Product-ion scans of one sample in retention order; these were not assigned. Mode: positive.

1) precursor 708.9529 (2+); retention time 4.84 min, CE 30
184.073 -> 12, 202.107 -> 36, 285.181 -> 12, 426.273 -> 10, 526.322 -> 9
567.362 -> 12, 567.861 -> 12, 667.913 -> 47, 668.414 -> 35, 708.952 -> 100

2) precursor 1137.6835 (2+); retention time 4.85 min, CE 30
166.159 -> 17, 202.107 -> 14, 216.123 -> 56, 285.181 -> 23, 298.200 -> 29
499.299 -> 13, 568.365 -> 11, 926.528 -> 10, 1030.630 -> 12, 1137.684 -> 100

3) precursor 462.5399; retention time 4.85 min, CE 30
59.060 -> 100, 60.037 -> 33, 88.112 -> 92, 99.044 -> 42, 102.128 -> 51
123.117 -> 66, 143.094 -> 44, 216.122 -> 41

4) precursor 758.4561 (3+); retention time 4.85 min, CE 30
184.073 -> 100, 202.107 -> 7, 216.124 -> 17, 426.279 -> 4, 605.855 -> 4
617.484 -> 11, 687.748 -> 6, 740.505 -> 4, 758.447 -> 17, 989.086 -> 8

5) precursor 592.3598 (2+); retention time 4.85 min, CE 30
123.117 -> 39, 166.159 -> 30, 202.107 -> 22, 216.123 -> 67, 367.261 -> 21
467.313 -> 21, 485.286 -> 22, 574.371 -> 100, 574.874 -> 78, 982.574 -> 36

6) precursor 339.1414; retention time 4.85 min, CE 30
54.054 -> 46, 69.070 -> 49, 97.884 -> 49, 109.101 -> 55, 123.080 -> 59
133.080 -> 55, 137.057 -> 74, 156.060 -> 42, 209.079 -> 77, 339.137 -> 100

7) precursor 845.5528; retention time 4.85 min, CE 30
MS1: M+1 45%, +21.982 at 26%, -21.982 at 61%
104.107 -> 2, 124.999 -> 2, 184.073 -> 100, 185.077 -> 11, 186.077 -> 2
662.477 -> 2, 845.561 -> 2

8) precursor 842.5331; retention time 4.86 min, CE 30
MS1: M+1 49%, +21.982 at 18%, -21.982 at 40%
104.107 -> 1, 125.000 -> 2, 184.073 -> 100, 185.076 -> 2, 659.464 -> 8
783.459 -> 1, 842.531 -> 2

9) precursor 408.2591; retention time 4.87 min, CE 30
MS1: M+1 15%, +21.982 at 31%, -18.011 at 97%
81.018 -> 76, 95.086 -> 68, 97.065 -> 100, 115.075 -> 75, 126.092 -> 90
195.123 -> 70

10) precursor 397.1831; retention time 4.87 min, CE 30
109.101 -> 93, 155.955 -> 55, 191.069 -> 61, 241.061 -> 54, 397.181 -> 100

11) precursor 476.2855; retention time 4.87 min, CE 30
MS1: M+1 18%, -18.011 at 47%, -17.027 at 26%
55.067 -> 31, 59.060 -> 100, 88.112 -> 41, 113.059 -> 34, 379.795 -> 40

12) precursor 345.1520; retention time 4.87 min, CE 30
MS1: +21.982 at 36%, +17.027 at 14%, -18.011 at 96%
59.060 -> 58, 59.087 -> 36, 75.045 -> 33, 88.112 -> 50, 123.042 -> 100
137.057 -> 41, 154.864 -> 33, 197.078 -> 64, 271.119 -> 47

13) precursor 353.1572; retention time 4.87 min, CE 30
123.043 -> 28, 123.117 -> 31, 189.164 -> 26, 209.079 -> 32, 265.141 -> 49
353.157 -> 100

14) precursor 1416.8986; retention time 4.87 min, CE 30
166.158 -> 11, 285.182 -> 14, 319.111 -> 7, 411.487 -> 6, 459.559 -> 8
485.292 -> 9, 1334.831 -> 31, 1416.900 -> 100

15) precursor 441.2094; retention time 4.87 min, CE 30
59.060 -> 100, 123.042 -> 76, 222.787 -> 54, 312.099 -> 49, 331.330 -> 49

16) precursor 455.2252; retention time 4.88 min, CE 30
59.060 -> 100, 95.011 -> 22

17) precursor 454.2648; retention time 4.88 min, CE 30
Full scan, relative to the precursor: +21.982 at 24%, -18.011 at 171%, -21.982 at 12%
72.644 -> 87, 89.743 -> 90, 94.581 -> 97, 201.876 -> 77, 239.568 -> 94
387.498 -> 100

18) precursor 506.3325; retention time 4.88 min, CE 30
59.060 -> 41, 60.915 -> 30, 88.112 -> 100, 97.065 -> 28, 123.080 -> 37
163.155 -> 28, 222.214 -> 33

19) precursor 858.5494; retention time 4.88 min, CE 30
104.107 -> 1, 125.000 -> 3, 146.982 -> 2, 184.073 -> 100, 185.076 -> 2
675.459 -> 5

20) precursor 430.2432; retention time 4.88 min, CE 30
59.060 -> 63, 59.957 -> 40, 88.112 -> 100, 205.054 -> 38, 357.214 -> 45

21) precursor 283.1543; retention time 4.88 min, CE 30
104.992 -> 62, 209.079 -> 83, 276.320 -> 59, 283.152 -> 100

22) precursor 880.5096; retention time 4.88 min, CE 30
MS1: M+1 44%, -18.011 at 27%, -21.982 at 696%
146.982 -> 21, 184.073 -> 100, 185.077 -> 8, 387.863 -> 7, 579.407 -> 10
690.501 -> 7, 697.446 -> 20, 821.456 -> 8

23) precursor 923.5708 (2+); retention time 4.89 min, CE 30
166.159 -> 24, 184.073 -> 27, 202.107 -> 39, 216.123 -> 81, 285.182 -> 37
298.202 -> 61, 674.926 -> 27, 816.514 -> 29, 817.013 -> 29, 923.569 -> 100

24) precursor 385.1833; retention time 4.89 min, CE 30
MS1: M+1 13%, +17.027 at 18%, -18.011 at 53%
59.060 -> 51, 97.065 -> 59, 109.065 -> 83, 123.042 -> 100, 197.078 -> 55

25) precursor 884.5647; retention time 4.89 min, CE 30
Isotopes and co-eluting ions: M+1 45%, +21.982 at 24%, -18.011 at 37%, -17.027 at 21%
125.000 -> 2, 146.982 -> 3, 184.073 -> 100, 185.077 -> 2, 573.355 -> 3
655.435 -> 6, 701.473 -> 8, 758.462 -> 2, 779.423 -> 3, 825.473 -> 2

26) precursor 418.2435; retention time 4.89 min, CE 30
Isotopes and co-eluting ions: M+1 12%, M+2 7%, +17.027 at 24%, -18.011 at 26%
59.060 -> 100, 88.112 -> 74, 113.060 -> 78, 133.076 -> 92, 137.095 -> 65
141.815 -> 59, 288.691 -> 56, 395.022 -> 54

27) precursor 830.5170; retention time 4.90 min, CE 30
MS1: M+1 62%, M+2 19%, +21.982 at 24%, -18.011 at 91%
123.116 -> 4, 144.103 -> 4, 184.073 -> 100, 185.077 -> 2, 285.178 -> 2
341.305 -> 6, 489.322 -> 2, 499.238 -> 2, 647.462 -> 7, 771.448 -> 3

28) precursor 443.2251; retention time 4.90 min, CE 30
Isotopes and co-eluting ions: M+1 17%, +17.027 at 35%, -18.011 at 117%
59.060 -> 100, 88.112 -> 34, 122.890 -> 27, 123.042 -> 48, 197.079 -> 39

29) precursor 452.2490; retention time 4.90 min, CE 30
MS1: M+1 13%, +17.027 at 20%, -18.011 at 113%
59.061 -> 100, 123.080 -> 56, 123.118 -> 52, 237.836 -> 56

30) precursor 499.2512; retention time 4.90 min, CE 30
59.060 -> 100, 123.041 -> 49, 340.230 -> 35, 346.370 -> 36

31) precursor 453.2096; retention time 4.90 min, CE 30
59.061 -> 100, 69.649 -> 65, 123.118 -> 73, 167.741 -> 65

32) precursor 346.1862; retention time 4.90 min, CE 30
59.060 -> 68, 77.918 -> 45, 88.112 -> 100, 104.963 -> 47, 111.106 -> 53

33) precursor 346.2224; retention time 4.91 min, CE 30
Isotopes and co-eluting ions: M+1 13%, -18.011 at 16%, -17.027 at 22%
55.900 -> 76, 59.060 -> 100, 88.111 -> 71, 90.126 -> 72, 184.070 -> 65
244.840 -> 67

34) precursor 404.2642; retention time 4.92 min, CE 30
59.060 -> 55, 88.112 -> 100, 99.044 -> 37, 188.123 -> 25, 214.881 -> 29

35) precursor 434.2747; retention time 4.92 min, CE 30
59.060 -> 69, 79.928 -> 60, 88.112 -> 100, 149.024 -> 67, 431.430 -> 58

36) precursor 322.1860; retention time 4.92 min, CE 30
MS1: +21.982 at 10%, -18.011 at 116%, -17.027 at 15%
50.338 -> 81, 75.941 -> 100, 125.481 -> 95

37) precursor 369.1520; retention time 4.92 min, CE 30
52.073 -> 49, 54.415 -> 36, 175.290 -> 42, 209.079 -> 100, 227.615 -> 43

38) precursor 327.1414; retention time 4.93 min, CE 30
180.037 -> 100, 194.803 -> 82, 237.016 -> 98

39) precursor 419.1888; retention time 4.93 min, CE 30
55.444 -> 21, 59.060 -> 100, 70.700 -> 24, 88.113 -> 25, 202.556 -> 23
390.288 -> 27

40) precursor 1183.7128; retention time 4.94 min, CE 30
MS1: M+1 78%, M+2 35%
123.117 -> 13, 166.159 -> 45, 216.122 -> 10, 285.183 -> 11, 298.203 -> 15
367.260 -> 11, 811.269 -> 10, 1147.740 -> 100, 1148.759 -> 16, 1183.719 -> 13

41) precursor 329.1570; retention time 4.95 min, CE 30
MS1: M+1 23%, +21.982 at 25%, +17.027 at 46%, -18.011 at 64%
55.075 -> 52, 59.061 -> 51, 84.108 -> 48, 183.064 -> 75, 187.878 -> 48
253.173 -> 55, 255.122 -> 90, 329.157 -> 100

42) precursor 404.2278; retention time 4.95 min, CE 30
52.991 -> 19, 59.501 -> 22, 88.112 -> 100, 122.054 -> 23

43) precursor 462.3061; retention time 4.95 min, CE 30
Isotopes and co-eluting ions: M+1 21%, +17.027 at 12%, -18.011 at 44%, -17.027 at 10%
59.060 -> 63, 88.112 -> 100, 97.065 -> 30, 99.044 -> 29, 102.127 -> 27
113.060 -> 30, 214.212 -> 28

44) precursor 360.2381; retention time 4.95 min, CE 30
58.065 -> 54, 74.096 -> 52, 88.112 -> 100, 97.064 -> 57, 123.080 -> 49
124.890 -> 51

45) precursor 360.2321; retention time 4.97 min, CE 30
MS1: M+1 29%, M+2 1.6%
54.005 -> 1, 59.060 -> 2, 88.112 -> 2, 99.044 -> 2, 107.103 -> 1
320.163 -> 1, 326.980 -> 1, 360.232 -> 100

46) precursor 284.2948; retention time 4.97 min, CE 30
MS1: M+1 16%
132.900 -> 3, 284.295 -> 100

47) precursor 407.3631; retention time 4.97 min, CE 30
58.917 -> 35, 59.060 -> 42, 70.065 -> 100, 123.080 -> 42

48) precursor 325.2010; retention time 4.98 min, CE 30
66.598 -> 84, 123.081 -> 100, 144.437 -> 84, 165.446 -> 69, 200.364 -> 68

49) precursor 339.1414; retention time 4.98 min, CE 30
60.916 -> 52, 97.101 -> 68, 111.117 -> 100, 123.105 -> 52, 137.058 -> 49
209.080 -> 63, 227.855 -> 46, 256.264 -> 90, 277.222 -> 45, 322.395 -> 56

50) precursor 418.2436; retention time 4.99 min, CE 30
59.060 -> 28, 88.112 -> 100, 113.060 -> 20, 147.821 -> 23

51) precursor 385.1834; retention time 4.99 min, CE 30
59.061 -> 55, 97.065 -> 62, 97.980 -> 47, 109.065 -> 84, 123.042 -> 100

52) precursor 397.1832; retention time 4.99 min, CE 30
73.204 -> 69, 141.300 -> 83, 231.376 -> 80, 397.179 -> 100

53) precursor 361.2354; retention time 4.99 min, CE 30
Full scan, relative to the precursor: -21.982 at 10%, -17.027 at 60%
57.016 -> 4, 59.060 -> 8, 69.069 -> 4, 89.953 -> 4, 93.896 -> 4
97.065 -> 5, 99.044 -> 4, 152.896 -> 4, 322.360 -> 4, 361.236 -> 100

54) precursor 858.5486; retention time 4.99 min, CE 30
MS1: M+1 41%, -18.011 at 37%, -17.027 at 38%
104.107 -> 2, 125.000 -> 1, 146.982 -> 1, 155.897 -> 1, 172.010 -> 1
172.029 -> 2, 184.073 -> 100, 185.077 -> 2, 549.356 -> 2, 675.462 -> 7

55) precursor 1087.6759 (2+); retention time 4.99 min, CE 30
166.159 -> 16, 202.108 -> 16, 216.123 -> 60, 260.150 -> 15, 285.181 -> 22
298.202 -> 34, 499.303 -> 19, 581.384 -> 11, 1087.678 -> 100, 1877.139 -> 15

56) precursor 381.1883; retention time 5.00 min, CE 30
62.029 -> 50, 95.085 -> 68, 111.840 -> 51, 115.086 -> 80, 169.085 -> 50
275.759 -> 51, 381.185 -> 100

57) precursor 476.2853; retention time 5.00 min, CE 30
59.060 -> 54, 74.096 -> 35, 88.112 -> 100, 97.065 -> 36, 289.719 -> 36

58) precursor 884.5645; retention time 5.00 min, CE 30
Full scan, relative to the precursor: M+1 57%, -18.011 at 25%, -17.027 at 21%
146.982 -> 4, 184.073 -> 100, 422.184 -> 2, 589.074 -> 2, 655.436 -> 7
683.452 -> 3, 701.475 -> 7, 779.434 -> 3

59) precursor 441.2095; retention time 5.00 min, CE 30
57.070 -> 85, 59.061 -> 100, 123.042 -> 95, 123.080 -> 67, 148.851 -> 88
263.743 -> 76, 304.211 -> 70

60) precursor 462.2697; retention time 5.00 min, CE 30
59.060 -> 29, 88.112 -> 100, 89.926 -> 27, 97.064 -> 40, 102.128 -> 51
113.059 -> 39, 119.084 -> 28

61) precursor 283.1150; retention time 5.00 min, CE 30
51.908 -> 69, 61.006 -> 65, 88.030 -> 76, 105.983 -> 83, 148.000 -> 77
259.212 -> 74, 272.096 -> 69, 283.115 -> 100

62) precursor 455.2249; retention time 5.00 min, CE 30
59.060 -> 100, 258.671 -> 48

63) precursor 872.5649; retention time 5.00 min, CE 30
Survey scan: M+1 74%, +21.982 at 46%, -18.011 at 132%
93.119 -> 2, 184.073 -> 100, 185.078 -> 6, 286.002 -> 2, 287.081 -> 3
416.144 -> 2, 473.792 -> 2, 689.477 -> 3, 829.490 -> 3, 872.567 -> 3

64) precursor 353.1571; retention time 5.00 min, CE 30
93.964 -> 41, 123.082 -> 42, 265.143 -> 46, 271.988 -> 44, 353.157 -> 100

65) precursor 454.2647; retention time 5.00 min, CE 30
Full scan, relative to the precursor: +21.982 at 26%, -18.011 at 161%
196.260 -> 79, 266.443 -> 82, 272.576 -> 84, 435.490 -> 100

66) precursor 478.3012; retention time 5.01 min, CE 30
59.061 -> 3, 74.096 -> 3, 88.112 -> 100, 97.064 -> 4

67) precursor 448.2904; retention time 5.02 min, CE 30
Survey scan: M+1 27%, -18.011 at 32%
59.060 -> 37, 88.112 -> 100, 146.642 -> 13, 182.245 -> 16, 396.794 -> 15

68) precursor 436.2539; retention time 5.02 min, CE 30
57.070 -> 5, 71.085 -> 16, 99.044 -> 4, 109.101 -> 3, 122.091 -> 3
149.023 -> 100, 167.034 -> 23, 224.250 -> 3, 332.975 -> 3

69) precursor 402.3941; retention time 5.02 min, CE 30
59.060 -> 50, 88.112 -> 100, 102.128 -> 31, 161.127 -> 24

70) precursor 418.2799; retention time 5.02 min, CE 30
59.060 -> 49, 61.066 -> 34, 88.112 -> 100, 99.044 -> 44, 165.116 -> 28
184.063 -> 30

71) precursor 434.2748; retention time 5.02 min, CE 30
59.060 -> 84, 74.096 -> 69, 88.112 -> 100, 135.946 -> 36, 149.023 -> 54
197.875 -> 42, 234.901 -> 37, 301.023 -> 45

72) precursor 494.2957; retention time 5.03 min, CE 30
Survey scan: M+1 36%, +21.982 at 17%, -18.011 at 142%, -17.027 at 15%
102.128 -> 100, 123.117 -> 82, 132.024 -> 97, 225.145 -> 80, 286.019 -> 71
440.372 -> 88

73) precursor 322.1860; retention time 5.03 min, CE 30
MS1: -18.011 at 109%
58.982 -> 92, 198.370 -> 100

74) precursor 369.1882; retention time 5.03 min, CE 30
95.085 -> 83, 102.128 -> 66, 175.908 -> 78, 199.908 -> 74, 209.078 -> 100

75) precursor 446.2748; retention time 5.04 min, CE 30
88.112 -> 100, 102.992 -> 23, 109.100 -> 26, 203.133 -> 25, 336.369 -> 25
432.097 -> 27

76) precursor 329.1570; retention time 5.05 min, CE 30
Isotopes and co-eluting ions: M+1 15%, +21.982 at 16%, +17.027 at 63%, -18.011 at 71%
60.931 -> 77, 147.840 -> 100, 195.214 -> 82, 329.155 -> 87

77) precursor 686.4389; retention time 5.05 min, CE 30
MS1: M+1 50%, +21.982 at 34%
84.883 -> 50, 117.023 -> 52, 184.073 -> 61, 282.697 -> 46, 341.310 -> 63
545.426 -> 100, 627.456 -> 48, 647.632 -> 52

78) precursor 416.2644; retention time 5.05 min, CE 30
82.073 -> 22, 88.112 -> 100, 92.936 -> 22, 253.820 -> 30, 332.873 -> 29

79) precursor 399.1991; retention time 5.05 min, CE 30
378.441 -> 79, 381.315 -> 85, 399.194 -> 100

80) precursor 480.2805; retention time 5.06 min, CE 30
58.951 -> 4, 59.060 -> 5, 88.112 -> 17, 123.080 -> 4, 155.011 -> 5
308.331 -> 100, 309.337 -> 4, 326.341 -> 39, 406.308 -> 8, 462.333 -> 17

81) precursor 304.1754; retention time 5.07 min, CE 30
58.896 -> 86, 59.925 -> 96, 96.038 -> 100, 109.133 -> 87, 165.862 -> 76
180.064 -> 94, 244.803 -> 80

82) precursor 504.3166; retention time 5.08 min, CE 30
59.060 -> 62, 88.112 -> 100, 182.962 -> 42, 265.702 -> 44, 461.296 -> 54

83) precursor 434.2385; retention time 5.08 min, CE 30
59.060 -> 73, 69.944 -> 51, 88.112 -> 100, 97.064 -> 57, 149.024 -> 69
275.231 -> 55

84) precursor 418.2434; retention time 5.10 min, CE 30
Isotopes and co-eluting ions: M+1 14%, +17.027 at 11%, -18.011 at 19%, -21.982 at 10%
74.096 -> 34, 88.112 -> 83, 120.081 -> 84, 142.991 -> 30, 180.102 -> 100
198.989 -> 34

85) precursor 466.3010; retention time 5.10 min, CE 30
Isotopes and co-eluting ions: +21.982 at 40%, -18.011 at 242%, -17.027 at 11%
78.179 -> 91, 93.814 -> 100, 165.034 -> 81, 225.613 -> 98, 236.042 -> 99
238.022 -> 85

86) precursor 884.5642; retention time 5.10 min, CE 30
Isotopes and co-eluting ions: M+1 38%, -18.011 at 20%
125.000 -> 3, 184.073 -> 100, 394.738 -> 1, 701.476 -> 2, 862.858 -> 2

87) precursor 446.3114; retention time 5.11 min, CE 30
59.060 -> 30, 88.112 -> 100, 97.065 -> 28, 115.989 -> 30, 256.295 -> 29
399.252 -> 34

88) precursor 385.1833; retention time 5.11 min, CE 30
88.112 -> 70, 97.064 -> 100, 102.128 -> 63, 109.064 -> 66, 123.042 -> 58

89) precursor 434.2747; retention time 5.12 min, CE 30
88.112 -> 100, 97.064 -> 43, 141.033 -> 33, 149.022 -> 30, 199.050 -> 32

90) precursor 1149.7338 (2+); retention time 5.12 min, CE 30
166.159 -> 24, 202.108 -> 24, 216.123 -> 49, 285.181 -> 23, 298.201 -> 18
385.270 -> 19, 999.646 -> 15, 1149.735 -> 100, 1151.248 -> 14, 2002.291 -> 15

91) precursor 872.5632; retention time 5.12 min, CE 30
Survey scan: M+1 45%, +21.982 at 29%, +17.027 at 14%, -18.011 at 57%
123.116 -> 2, 184.053 -> 2, 184.073 -> 100, 185.077 -> 3, 202.108 -> 2
284.188 -> 2, 332.231 -> 2, 520.642 -> 1, 579.465 -> 2, 872.573 -> 2

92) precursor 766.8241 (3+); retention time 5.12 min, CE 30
184.073 -> 100, 202.107 -> 23, 216.123 -> 44, 284.185 -> 12, 533.331 -> 15
617.909 -> 11, 695.452 -> 23, 695.782 -> 18, 766.826 -> 71, 1058.650 -> 12

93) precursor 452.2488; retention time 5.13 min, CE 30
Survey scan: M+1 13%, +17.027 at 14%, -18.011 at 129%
56.278 -> 96, 65.748 -> 99, 72.178 -> 98, 151.989 -> 95, 191.793 -> 95
263.645 -> 100

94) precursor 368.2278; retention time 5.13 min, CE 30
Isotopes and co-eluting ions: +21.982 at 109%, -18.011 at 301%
57.024 -> 95, 73.052 -> 95, 212.813 -> 100

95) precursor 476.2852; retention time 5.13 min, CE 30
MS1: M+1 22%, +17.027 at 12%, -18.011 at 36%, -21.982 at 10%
59.060 -> 100, 102.127 -> 82, 111.080 -> 63, 160.886 -> 65, 322.182 -> 68

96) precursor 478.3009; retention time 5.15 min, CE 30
59.060 -> 3, 88.112 -> 100, 97.065 -> 3, 109.101 -> 2, 149.133 -> 2

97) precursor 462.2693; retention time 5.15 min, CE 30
88.112 -> 46, 99.045 -> 36, 102.127 -> 41, 402.337 -> 100

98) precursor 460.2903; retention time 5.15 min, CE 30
59.060 -> 49, 88.074 -> 35, 88.112 -> 100, 102.128 -> 45, 113.060 -> 39
119.085 -> 94, 441.434 -> 32

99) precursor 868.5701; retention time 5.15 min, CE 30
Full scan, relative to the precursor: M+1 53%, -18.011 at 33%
154.051 -> 2, 184.073 -> 100, 293.316 -> 2, 491.554 -> 2, 685.480 -> 5
742.955 -> 2, 868.560 -> 5

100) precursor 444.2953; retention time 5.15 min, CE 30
51.218 -> 28, 85.835 -> 41, 88.112 -> 100, 100.838 -> 29, 105.777 -> 27
120.545 -> 29, 137.632 -> 31, 254.512 -> 36

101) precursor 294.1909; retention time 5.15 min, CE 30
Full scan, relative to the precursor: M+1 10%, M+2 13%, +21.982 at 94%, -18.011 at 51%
50.730 -> 95, 52.549 -> 85, 55.433 -> 100, 55.472 -> 88, 94.806 -> 100
220.070 -> 91, 252.463 -> 90

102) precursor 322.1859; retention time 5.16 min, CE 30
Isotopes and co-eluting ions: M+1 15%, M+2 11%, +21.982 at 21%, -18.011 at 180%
178.641 -> 96, 208.523 -> 100

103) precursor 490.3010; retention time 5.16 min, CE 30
52.210 -> 43, 56.142 -> 36, 88.112 -> 100, 101.214 -> 33, 104.760 -> 35
109.400 -> 31, 135.735 -> 42, 258.593 -> 37, 287.758 -> 31

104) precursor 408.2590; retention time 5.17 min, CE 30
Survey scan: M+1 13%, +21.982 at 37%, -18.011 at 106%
53.044 -> 75, 54.997 -> 62, 82.105 -> 79, 97.064 -> 100, 123.081 -> 69

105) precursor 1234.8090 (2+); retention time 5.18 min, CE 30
184.170 -> 21, 202.108 -> 7, 285.182 -> 6, 385.270 -> 12, 467.348 -> 7
668.453 -> 6, 1043.179 -> 6, 1084.229 -> 6, 1234.813 -> 100, 2285.451 -> 8

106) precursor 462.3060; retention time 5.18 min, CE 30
56.911 -> 32, 59.060 -> 42, 80.078 -> 32, 88.112 -> 100, 97.065 -> 38
102.128 -> 39, 349.937 -> 42

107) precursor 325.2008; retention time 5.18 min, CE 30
50.150 -> 92, 62.203 -> 85, 73.421 -> 88, 77.351 -> 79, 81.090 -> 74
82.258 -> 84, 114.561 -> 92, 138.231 -> 100, 265.427 -> 90

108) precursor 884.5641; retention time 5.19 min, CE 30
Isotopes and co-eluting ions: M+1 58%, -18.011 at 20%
124.999 -> 2, 184.073 -> 100, 185.078 -> 1, 446.233 -> 1, 466.248 -> 1
701.476 -> 1, 884.569 -> 3

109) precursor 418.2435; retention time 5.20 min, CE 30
59.060 -> 48, 63.906 -> 28, 88.112 -> 100, 102.128 -> 30, 143.174 -> 32
203.899 -> 29, 225.024 -> 31

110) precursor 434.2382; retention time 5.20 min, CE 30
59.060 -> 64, 88.112 -> 100, 93.862 -> 57, 97.064 -> 75, 135.119 -> 54
155.961 -> 52, 263.950 -> 52, 277.831 -> 52, 292.791 -> 57, 336.370 -> 55

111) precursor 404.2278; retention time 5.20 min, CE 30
58.899 -> 41, 88.112 -> 100, 90.059 -> 37, 174.901 -> 36, 213.223 -> 43
306.737 -> 35, 322.874 -> 37

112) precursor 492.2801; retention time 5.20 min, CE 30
55.917 -> 11, 88.112 -> 24, 94.024 -> 10, 102.127 -> 100

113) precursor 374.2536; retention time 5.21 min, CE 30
58.428 -> 43, 88.112 -> 100, 97.874 -> 34, 100.269 -> 36, 374.249 -> 76

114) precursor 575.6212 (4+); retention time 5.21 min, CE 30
202.109 -> 28, 216.123 -> 39, 284.684 -> 25, 285.185 -> 19, 334.727 -> 38
485.288 -> 23, 575.621 -> 100, 585.380 -> 20, 699.410 -> 20, 706.107 -> 19

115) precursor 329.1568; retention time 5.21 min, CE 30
58.308 -> 100, 63.943 -> 83, 65.500 -> 83, 142.081 -> 93

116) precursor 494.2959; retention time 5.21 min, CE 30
88.869 -> 57, 99.044 -> 58, 102.091 -> 65, 123.117 -> 100, 179.828 -> 60
202.107 -> 88, 206.879 -> 70

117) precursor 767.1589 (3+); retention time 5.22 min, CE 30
184.073 -> 23, 202.107 -> 22, 216.123 -> 37, 284.186 -> 10, 285.182 -> 12
485.287 -> 13, 617.907 -> 10, 696.118 -> 12, 767.160 -> 100, 1058.653 -> 11

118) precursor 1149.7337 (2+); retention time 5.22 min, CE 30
166.159 -> 11, 184.169 -> 8, 202.107 -> 12, 216.123 -> 23, 285.181 -> 12
298.201 -> 12, 367.260 -> 8, 385.270 -> 11, 499.301 -> 7, 1149.737 -> 100

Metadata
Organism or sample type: Caenorhabditis elegans
Acquired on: Thermo Orbitrap ID-X Tribrid
This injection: material: whole worms (day 1 adults); method: positive mode lipidomics, C18; genotype: wild type; time: day 1 adult; medium: NGM plates with OP50, 51 mM NaCl; chromatography: Reversed phase; Thermo Accucore Vanquish C18+ UHPLC (100 x 2.1mm, 1.5um)
Data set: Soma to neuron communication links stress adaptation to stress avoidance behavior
